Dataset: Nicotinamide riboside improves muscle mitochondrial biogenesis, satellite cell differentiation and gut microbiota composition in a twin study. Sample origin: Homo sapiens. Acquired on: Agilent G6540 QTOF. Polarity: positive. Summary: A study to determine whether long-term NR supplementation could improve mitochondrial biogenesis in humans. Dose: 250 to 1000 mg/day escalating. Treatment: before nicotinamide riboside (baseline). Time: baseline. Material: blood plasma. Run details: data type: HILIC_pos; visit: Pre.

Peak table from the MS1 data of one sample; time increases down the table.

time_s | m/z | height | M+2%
698 | 321.315 | 4.6e2 | -
698 | 244.263 | 4.6e2 | -
698 | 316.321 | 1.0e3 | -
698 | 133.078 | 6.8e2 | -
698 | 156.138 | 5.3e2 | -
698 | 290.287 | 5.1e2 | -
698 | 498.406 | 5.0e2 | -
698 | 131.081 | 4.5e2 | -
698 | 198.185 | 4.4e2 | -
698 | 394.316 | 4.1e2 | -
699 | 394.165 | 8.7e2 | -
699 | 337.326 | 6.7e2 | -
700 | 226.121 | 6.6e2 | -
700 | 208.169 | 6.3e2 | -
700 | 164.143 | 5.9e2 | -
700 | 135.055 | 5.1e2 | -
700 | 167.153 | 4.3e2 | -
700 | 211.144 | 3.7e2 | -
700 | 391.341 | 1.1e3 | -
700 | 924.015 | 5.8e2 | -
700 | 218.078 | 5.4e2 | -
700 | 252.123 | 4.2e2 | -
700 | 349.295 | 3.7e2 | -
701 | 378.325 | 1.1e3 | -
701 | 372.274 | 8.0e2 | -
701 | 258.170 | 5.2e2 | -
702 | 74.096 | 5.9e2 | -
702 | 145.076 | 5.8e2 | -
702 | 216.196 | 5.1e2 | -
702 | 224.128 | 4.7e2 | -
702 | 454.366 | 3.9e2 | -
702 | 185.164 | 3.7e2 | -
702 | 364.309 | 6.2e2 | -
702 | 313.327 | 5.2e2 | -
702 | 629.503 | 4.9e2 | -
702 | 711.212 | 4.8e2 | -
702 | 225.126 | 4.7e2 | -
703 | 122.054 | 1.3e3 | -
703 | 266.222 | 1.0e3 | -
703 | 138.101 | 6.3e2 | -
703 | 322.284 | 9.0e2 | -
703 | 672.526 | 7.0e2 | -
703 | 223.989 | 5.3e2 | -
703 | 252.207 | 3.9e2 | -
704 | 283.283 | 4.8e2 | -
704 | 223.217 | 4.8e2 | -
704 | 107.070 | 4.7e2 | -
704 | 169.087 | 4.6e2 | -
704 | 306.277 | 4.0e2 | -
705 | 132.064 | 5.6e2 | -
705 | 347.312 | 4.9e2 | -
705 | 125.071 | 4.5e2 | -
705 | 197.129 | 4.4e2 | -
705 | 410.343 | 4.3e2 | -
705 | 381.340 | 1.0e3 | -
705 | 392.339 | 5.1e2 | -
705 | 172.094 | 4.0e2 | -
706 | 195.148 | 1.2e3 | -
706 | 365.344 | 7.4e2 | -
706 | 659.517 | 5.9e2 | -
706 | 454.374 | 6.4e2 | -
706 | 528.434 | 5.7e2 | -
706 | 283.175 | 5.0e2 | -
706 | 152.100 | 4.7e2 | -
706 | 484.409 | 4.6e2 | -
706 | 258.203 | 4.5e2 | -
706 | 121.088 | 3.9e2 | -
707 | 251.185 | 6.5e2 | -
707 | 235.136 | 5.1e2 | -
707 | 211.172 | 4.9e2 | -
707 | 369.347 | 4.5e2 | -
707 | 210.166 | 4.0e2 | -
708 | 208.167 | 6.0e2 | -
708 | 498.401 | 5.2e2 | -
708 | 224.127 | 5.1e2 | -
708 | 199.179 | 4.9e2 | -
708 | 924.008 | 4.4e2 | -
708 | 196.123 | 3.9e2 | -
708 | 149.072 | 4.3e2 | -
708 | 585.472 | 4.2e2 | -
708 | 167.153 | 3.9e2 | -
709 | 227.174 | 2.1e3 | -
709 | 226.181 | 1.6e3 | -
709 | 256.264 | 8.7e2 | -
709 | 325.201 | 7.9e2 | -
709 | 280.237 | 5.5e2 | -
709 | 746.561 | 5.4e2 | -
709 | 182.984 | 5.1e2 | -
709 | 83.060 | 4.3e2 | -
709 | 230.175 | 7.2e2 | -
709 | 112.039 | 5.1e2 | -
710 | 290.284 | 6.0e2 | -
710 | 133.077 | 4.9e2 | -
710 | 240.083 | 4.8e2 | -
710 | 100.112 | 4.3e2 | -
710 | 208.133 | 4.1e2 | -
711 | 372.346 | 5.5e2 | -
711 | 243.207 | 8.1e2 | -
711 | 337.324 | 7.9e2 | -
711 | 242.221 | 7.8e2 | -
711 | 279.160 | 6.6e2 | -
711 | 365.342 | 5.4e2 | -
711 | 226.215 | 4.3e2 | -
712 | 181.170 | 7.9e2 | -
712 | 150.076 | 4.5e2 | -
713 | 396.331 | 4.0e2 | -
713 | 199.129 | 1.3e3 | -
714 | 422.349 | 5.9e2 | -
714 | 347.316 | 5.7e2 | -
714 | 147.055 | 5.3e2 | -
714 | 268.228 | 4.1e2 | -
714 | 528.435 | 6.4e2 | -
714 | 234.098 | 6.3e2 | -
714 | 484.403 | 5.4e2 | -
714 | 210.160 | 5.2e2 | -
714 | 184.144 | 4.9e2 | -
715 | 407.337 | 4.9e2 | -
715 | 306.278 | 4.7e2 | -
715 | 484.392 | 4.5e2 | -
715 | 453.348 | 4.2e2 | -
715 | 318.024 | 3.9e2 | -
716 | 659.513 | 6.1e2 | -
716 | 383.399 | 6.2e2 | -
717 | 114.065 | 8.4e2 | -
717 | 172.133 | 5.7e2 | -
717 | 311.187 | 5.5e2 | -
717 | 198.159 | 5.1e2 | -
717 | 145.074 | 4.9e2 | -
717 | 180.101 | 4.2e2 | -
717 | 250.177 | 3.9e2 | -
717 | 239.150 | 1.1e3 | -
717 | 466.370 | 4.7e2 | -
717 | 169.130 | 4.3e2 | -
718 | 378.323 | 9.2e2 | -
718 | 256.174 | 6.4e2 | -
718 | 128.107 | 5.7e2 | -
718 | 227.211 | 5.6e2 | -
718 | 218.077 | 5.3e2 | -
718 | 294.254 | 3.9e2 | -
719 | 462.320 | 7.8e2 | -
719 | 429.338 | 6.9e2 | -
719 | 138.100 | 6.0e2 | -
719 | 498.407 | 5.9e2 | -
719 | 322.286 | 8.8e2 | -
719 | 309.298 | 8.0e2 | -
719 | 202.179 | 4.0e2 | -
720 | 243.135 | 8.9e2 | -
720 | 365.342 | 7.7e2 | -
720 | 126.109 | 7.2e2 | -
720 | 169.085 | 7.2e2 | -
720 | 199.182 | 4.4e2 | -
720 | 178.158 | 7.6e2 | -
720 | 645.499 | 5.0e2 | -
720 | 432.286 | 3.8e2 | -
721 | 223.216 | 6.7e2 | -
721 | 251.184 | 6.6e2 | -
721 | 141.103 | 4.9e2 | -
721 | 367.373 | 4.3e2 | -
721 | 349.295 | 3.7e2 | -
722 | 171.149 | 8.5e2 | -
722 | 409.369 | 7.7e2 | -
722 | 364.307 | 5.7e2 | -
722 | 149.022 | 4.5e2 | -
722 | 665.465 | 4.5e2 | -
722 | 528.425 | 4.4e2 | -
722 | 112.040 | 4.2e2 | -
722 | 496.340 | 6.9e2 | -
722 | 256.260 | 4.0e2 | -
723 | 193.143 | 7.9e2 | -
723 | 708.509 | 4.4e2 | -
723 | 732.545 | 4.2e2 | -
723 | 153.101 | 3.9e2 | -
724 | 213.142 | 7.0e2 | -
724 | 116.070 | 4.8e2 | -
724 | 149.070 | 4.7e2 | -
724 | 197.128 | 4.7e2 | -
725 | 234.098 | 7.9e2 | -
725 | 352.316 | 5.9e2 | -
725 | 128.071 | 4.6e2 | -
725 | 228.231 | 4.5e2 | -
725 | 147.090 | 3.7e2 | -
725 | 209.164 | 5.8e2 | -
725 | 601.471 | 5.7e2 | -
725 | 166.121 | 4.1e2 | -
725 | 280.263 | 3.8e2 | -
725 | 689.521 | 3.7e2 | -
726 | 136.050 | 1.1e3 | -
726 | 107.071 | 7.5e2 | -
726 | 454.377 | 6.8e2 | -
726 | 563.470 | 4.4e2 | -
726 | 484.415 | 4.2e2 | -
726 | 542.427 | 3.9e2 | -
726 | 295.235 | 3.8e2 | -
727 | 225.189 | 4.4e2 | -
727 | 227.174 | 1.7e3 | -
727 | 124.039 | 8.7e2 | -
728 | 313.330 | 5.9e2 | -
728 | 267.227 | 4.4e2 | -
728 | 138.103 | 6.6e2 | -
728 | 167.117 | 5.6e2 | -
